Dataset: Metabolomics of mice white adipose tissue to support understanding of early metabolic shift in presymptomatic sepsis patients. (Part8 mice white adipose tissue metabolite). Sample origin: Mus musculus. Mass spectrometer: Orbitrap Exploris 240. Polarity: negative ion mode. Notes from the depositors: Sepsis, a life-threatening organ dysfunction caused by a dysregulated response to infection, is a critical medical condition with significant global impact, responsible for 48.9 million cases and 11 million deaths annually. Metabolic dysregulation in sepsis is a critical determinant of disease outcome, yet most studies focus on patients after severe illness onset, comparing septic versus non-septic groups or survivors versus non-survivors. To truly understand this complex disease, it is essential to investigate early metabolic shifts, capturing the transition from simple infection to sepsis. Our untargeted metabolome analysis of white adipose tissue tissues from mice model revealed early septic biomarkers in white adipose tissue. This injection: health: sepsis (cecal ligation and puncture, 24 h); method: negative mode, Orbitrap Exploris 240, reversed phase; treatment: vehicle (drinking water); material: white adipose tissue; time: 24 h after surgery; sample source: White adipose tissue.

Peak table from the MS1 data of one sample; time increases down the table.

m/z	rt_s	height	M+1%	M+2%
284.908	61	6.6e4	-	-
387.941	61	6.6e4	-	-
340.946	61	6.4e4	-	-
102.989	61	6.3e4	-	-
148.900	61	6.2e4	-	-
286.905	61	6.0e4	-	-
317.887	61	5.9e4	-	-
307.907	61	5.9e4	-	-
329.876	61	5.6e4	-	-
276.876	62	1.4e5	20	50
154.933	62	1.3e5	-	-
190.891	62	9.4e4	-	-
156.930	62	7.3e4	-	-
334.824	62	6.3e4	-	-
336.821	62	6.2e4	-	-
318.852	62	6.2e4	-	-
260.919	62	5.9e4	-	-
336.784	62	5.8e4	-	-
306.829	62	5.7e4	-	-
304.909	63	4.2e5	25	23
136.872	63	3.3e5	-	-
134.875	63	2.6e5	-	-
180.862	63	1.6e5	-	-
178.865	63	1.2e5	-	-
138.869	63	1.0e5	-	-
182.859	63	8.1e4	-	-
296.877	63	7.8e4	34	-
276.914	63	6.6e4	-	-
308.826	63	5.9e4	-	-
625.187	63	1.7e5	-	-
226.966	64	1.9e5	-	-
327.010	65	2.8e5	-	-
121.913	65	2.7e5	-	-
326.903	65	1.3e5	-	-
131.083	65	1.2e5	-	-
186.939	65	4.2e5	-	-
232.944	65	3.5e5	-	-
145.098	65	2.8e5	-	-
342.984	65	1.7e5	-	-
266.932	65	1.6e5	-	-
258.916	65	1.4e5	-	-
146.946	65	1.0e5	-	-
580.807	65	9.0e4	-	-
344.853	65	7.1e4	-	-
216.928	66	3.1e5	-	-
232.902	66	2.9e5	-	-
176.936	66	2.3e5	-	-
333.059	66	2.1e5	-	-
198.918	66	1.9e5	-	-
258.038	66	1.5e5	-	-
194.947	66	1.3e5	-	-
98.974	66	9.3e4	-	-
356.999	66	8.2e4	-	-
170.902	67	3.8e5	-	-
221.060	67	3.0e5	-	-
132.946	67	2.8e5	-	-
174.839	67	2.7e5	-	-
172.842	67	2.0e5	-	-
289.033	67	1.5e5	-	-
136.910	67	9.4e4	-	-
74.025	68	3.3e5	-	-
243.966	68	3.0e5	-	-
203.087	68	1.9e5	-	-
191.995	68	1.8e5	-	-
203.074	68	1.6e5	-	-
138.860	68	1.5e5	-	-
216.135	68	8.7e4	-	-
159.860	68	8.3e4	-	-
126.881	68	7.6e4	-	-
286.978	69	3.5e5	-	-
201.071	69	2.2e5	-	-
113.036	69	1.9e5	-	-
165.844	69	1.7e5	-	-
114.020	69	1.2e5	-	-
115.004	69	1.2e5	-	-
203.844	69	1.1e5	-	-
177.845	69	1.0e5	-	-
179.842	69	8.5e4	-	-
79.957	69	8.5e4	-	-
125.873	69	4.2e5	-	-
180.813	69	3.1e5	-	-
87.009	69	2.8e5	-	-
127.870	69	2.6e5	-	-
273.157	69	9.5e4	-	-
255.822	70	2.7e5	-	-
108.012	70	2.3e5	-	-
215.869	70	2.0e5	-	-
209.030	70	2.0e5	-	-
257.819	70	1.9e5	-	-
316.080	70	1.7e5	-	-
267.072	70	1.4e5	-	-
269.938	70	1.1e5	-	-
99.009	70	1.0e5	-	-
217.865	70	9.9e4	-	-
173.009	70	6.9e4	-	-
175.942	70	4.1e5	-	-
186.934	70	4.1e5	-	-
141.936	70	3.4e5	-	-
218.078	70	3.3e5	-	-
189.940	70	3.2e5	-	-
96.960	70	2.6e5	-	-
129.936	70	2.4e5	-	-
142.944	70	2.1e5	-	-
221.903	70	1.5e5	-	-
177.913	70	1.5e5	-	-
161.057	70	1.5e5	-	-
172.830	70	1.2e5	-	-
241.094	70	1.1e5	-	-
245.089	70	8.6e4	-	-
203.937	70	7.2e4	-	-
223.900	70	6.8e4	-	-
155.937	70	6.4e4	-	-
233.930	71	3.9e5	10	-
449.108	71	2.8e5	-	-
189.858	71	2.7e5	-	-
201.052	71	2.0e5	-	-
244.987	71	1.6e5	-	-
236.078	71	1.3e5	-	-
103.004	71	1.1e5	-	-
133.014	71	7.5e4	-	-
285.990	72	2.1e5	-	-
248.922	72	1.9e5	-	-
225.099	72	1.6e5	-	-
163.025	72	1.0e5	-	-
331.996	72	9.7e4	-	-
158.931	72	9.0e4	-	-
268.963	72	8.2e4	-	-
207.947	72	7.1e4	-	-
146.059	72	7.1e4	-	-
109.041	72	6.1e4	-	-
202.084	72	4.0e5	-	-
131.083	72	3.3e5	-	-
402.165	72	3.1e5	-	-
258.979	72	2.0e5	-	-
124.991	72	1.1e5	-	-
243.028	72	7.2e4	-	-
255.110	72	6.9e4	-	-
217.976	72	6.9e4	-	-
171.041	73	2.2e5	-	-
375.154	73	1.9e5	-	-
354.073	73	1.9e5	-	-
292.073	73	1.8e5	-	-
205.035	73	1.7e5	-	-
559.204	73	1.5e5	-	-
381.110	73	9.1e4	-	-
386.131	73	8.6e4	-	-
368.088	73	6.4e4	-	-
91.004	73	6.2e4	-	-
286.974	74	3.5e5	14	-
246.073	74	3.0e5	-	-
245.971	74	2.5e5	-	-
383.100	74	1.9e5	-	-
353.089	74	1.8e5	-	-
347.018	74	1.5e5	-	-
274.141	74	1.3e5	-	-
315.081	74	1.0e5	-	-
85.947	74	8.4e4	-	-
152.996	74	7.8e4	-	-
402.026	74	6.5e4	-	-
323.079	74	2.0e5	-	-
259.105	74	1.7e5	-	-
300.049	74	1.2e5	-	-
253.050	74	1.1e5	-	-
366.109	74	7.7e4	-	-
94.981	74	7.4e4	-	-
346.010	74	6.8e4	-	-
235.942	75	3.9e5	-	-
228.799	75	2.6e5	-	-
237.939	75	1.1e5	-	-
260.137	75	7.9e4	-	-
217.048	75	6.4e4	-	-
367.105	76	3.8e5	16	-
164.836	76	3.8e5	-	-
293.049	76	2.8e5	-	-
247.057	76	2.0e5	-	-
353.070	76	1.8e5	-	-
427.127	76	1.6e5	-	-
229.047	76	1.5e5	-	-
213.017	76	1.4e5	-	-
247.810	76	1.3e5	-	-
239.077	76	1.3e5	-	-
283.105	76	1.1e5	-	-
209.908	76	9.0e4	-	-
187.038	76	9.0e4	-	-
397.116	76	7.7e4	-	-
151.061	76	2.4e5	-	-
225.099	76	2.2e5	-	-
119.035	76	1.7e5	-	-
339.110	76	1.6e5	-	-
209.067	76	1.5e5	-	-
139.985	76	1.2e5	-	-
298.115	76	1.1e5	-	-
161.046	76	1.0e5	-	-
113.024	76	9.4e4	-	-
181.072	76	7.1e4	-	-
260.089	77	2.4e5	-	-
162.077	77	1.5e5	-	-
101.024	77	1.5e5	-	-
71.014	77	1.3e5	-	-
308.099	77	6.5e4	-	-
88.040	77	5.9e4	-	-
116.035	78	1.5e5	-	-
164.039	78	9.1e4	-	-
205.840	78	4.2e5	-	-
157.872	78	3.3e5	-	-
272.054	78	3.0e5	8	36
161.850	78	1.7e5	-	-
163.847	78	1.7e5	-	-
236.078	78	1.4e5	-	-
174.088	78	1.4e5	-	-
305.918	78	1.3e5	-	-
267.945	78	1.2e5	-	-
350.070	78	1.2e5	-	-
131.083	78	1.1e5	-	-
239.115	78	1.1e5	-	-
161.009	78	1.1e5	-	-
323.060	78	9.7e4	-	-
244.877	78	8.9e4	-	-
142.999	78	7.3e4	-	-
244.142	79	4.0e5	9	-
237.934	79	3.0e5	-	-
224.804	79	2.8e5	-	-
303.921	79	1.8e5	-	-
226.801	79	1.8e5	-	-
277.905	79	1.5e5	-	-
209.834	79	1.3e5	-	-
158.847	79	1.1e5	-	-
293.013	79	1.1e5	-	-
308.971	79	1.0e5	-	-
214.996	79	1.0e5	-	-
239.931	79	1.0e5	-	-
207.045	79	9.7e4	-	-
159.870	79	9.2e4	-	-
247.963	79	9.1e4	-	-
275.002	79	7.3e4	-	-
166.833	79	7.1e4	-	-
335.929	79	6.0e4	-	-
199.805	80	3.5e5	-	-
382.921	80	2.8e5	-	-
344.948	80	2.3e5	9	58
110.985	80	1.9e5	-	-
82.954	80	1.5e5	-	-
149.046	80	1.4e5	-	-
271.915	80	1.0e5	-	-
201.802	80	6.5e4	-	-
220.083	80	4.2e5	8	-
126.905	80	3.8e5	-	-
266.088	80	3.8e5	11	-
175.072	80	3.6e5	8	-
216.099	80	3.4e5	12	-
347.995	80	3.2e5	13	-
349.857	80	3.0e5	-	-
233.078	80	2.6e5	-	-
380.924	80	2.6e5	-	-
119.035	80	2.4e5	-	-
313.881	80	2.4e5	-	-
257.819	80	2.2e5	-	-
255.822	80	2.1e5	-	-
307.892	80	1.4e5	-	-
304.044	80	1.3e5	-	-
361.011	80	1.1e5	-	-
384.918	80	9.5e4	-	-
354.976	80	8.9e4	-	-
343.868	80	7.4e4	-	-
259.816	80	7.1e4	-	-
365.005	80	6.2e4	-	-
274.919	81	2.7e5	-	-
284.947	81	2.2e5	-	-
459.940	81	2.0e5	-	-
422.107	81	1.9e5	-	-
423.963	81	1.6e5	-	-
310.896	81	1.5e5	-	-
290.172	81	1.4e5	-	-
306.083	81	1.3e5	-	-
254.986	81	1.1e5	-	-
495.001	81	1.1e5	-	-
369.898	81	1.1e5	-	-
371.052	81	1.1e5	-	-
276.916	81	1.0e5	-	-
230.151	81	9.8e4	-	-
560.141	81	8.7e4	-	-
152.996	81	8.4e4	-	-
377.049	81	8.0e4	-	-
279.945	81	7.8e4	-	-
136.863	82	3.3e5	-	-
152.002	82	2.8e5	-	-
110.976	82	1.7e5	-	-
283.939	82	1.6e5	-	-
312.892	82	9.2e4	-	-
332.066	82	8.0e4	-	-
138.860	82	6.8e4	-	-
217.902	82	3.6e5	-	-
157.037	82	3.3e5	-	-
179.928	82	3.1e5	-	-
187.861	82	1.6e5	-	-
339.838	82	1.3e5	-	-
189.957	82	1.1e5	-	-
181.925	82	8.7e4	-	-
225.934	82	6.6e4	-	-
235.962	82	5.9e4	-	-
219.899	82	5.7e4	-	-
102.949	83	2.7e5	-	-
202.084	83	1.7e5	-	-
191.073	83	1.1e5	-	-
152.120	84	3.3e5	-	-
126.881	84	2.1e5	-	-
273.121	84	2.1e5	-	-
170.871	84	1.5e5	-	-
128.878	84	1.5e5	-	-
136.910	84	1.1e5	-	-
313.953	84	8.6e4	-	-
105.019	84	8.0e4	-	-
146.082	84	3.2e5	-	-
246.110	84	1.9e5	-	-
215.067	84	1.2e5	-	-
172.868	85	1.1e5	-	-
263.002	85	9.8e4	-	-
189.858	85	9.2e4	-	-
184.986	85	8.6e4	-	-
259.023	86	1.9e5	8	27
195.811	86	1.9e5	-	-
183.848	86	1.2e5	-	-
199.805	86	1.1e5	-	-
219.863	86	1.1e5	-	-
170.833	86	1.0e5	-	-
402.200	86	9.9e4	-	-
349.908	86	9.3e4	-	-
185.845	86	8.9e4	-	-
180.900	86	7.8e4	-	-
172.830	86	7.8e4	-	-
329.900	86	7.3e4	-	-
254.976	86	7.2e4	-	-
241.012	86	6.5e4	-	-
296.910	86	6.5e4	-	-
168.836	86	6.5e4	-	-
233.078	86	4.0e5	9	-
217.866	86	3.6e5	-	-
127.870	86	2.5e5	-	-
207.837	86	2.4e5	-	-
205.840	86	2.3e5	-	-
227.895	86	2.2e5	-	-
245.043	86	2.0e5	-	-
219.846	86	1.8e5	-	-
333.932	86	1.6e5	-	-
323.060	86	1.5e5	-	-
347.911	86	1.5e5	-	-
221.843	86	1.2e5	-	-
343.995	86	1.2e5	-	-
335.929	86	1.0e5	-	-
235.040	86	1.0e5	-	-
209.067	86	9.8e4	-	-
297.955	86	9.8e4	-	-
229.874	86	9.5e4	-	-
163.847	86	8.8e4	-	-
209.834	86	7.6e4	-	-
311.934	86	6.7e4	-	-
247.040	86	5.8e4	-	-
287.052	87	1.6e5	-	-
302.147	87	1.1e5	-	-
283.942	87	8.5e4	-	-
111.020	87	7.5e4	-	-
219.099	88	3.7e5	-	-
203.067	88	1.8e5	-	-
185.057	88	1.2e5	-	-
133.992	88	9.7e4	-	-
207.045	88	6.9e4	-	-
266.088	88	4.1e5	-	-
388.058	88	3.3e5	-	-
160.062	88	3.1e5	-	-
328.037	88	3.0e5	-	-
308.971	88	2.6e5	10	32
259.986	88	2.2e5	-	-
103.004	88	2.2e5	-	-
101.024	88	1.7e5	-	-
274.105	88	1.2e5	-	-
417.917	88	1.2e5	-	-
239.930	88	1.1e5	-	-
249.958	88	1.1e5	-	-
267.994	88	8.3e4	-	-
75.009	88	8.3e4	-	-
241.926	88	7.0e4	-	-
142.051	88	6.4e4	-	-
354.976	89	1.9e5	10	32
319.000	89	1.8e5	14	-
365.005	89	1.3e5	12	-
275.054	89	9.5e4	-	-
336.052	89	6.2e4	-	-
344.948	90	3.6e5	9	61
380.924	90	1.3e5	-	-
382.921	90	1.1e5	-	-
125.873	90	4.2e5	-	-
273.910	90	4.2e5	-	-
237.934	90	3.0e5	-	-
275.907	90	2.6e5	-	-
247.962	90	1.5e5	-	-
149.046	90	1.1e5	-	-
180.974	90	1.0e5	-	-
134.988	90	9.2e4	-	-
127.870	91	3.9e5	-	-
207.837	91	3.8e5	-	-
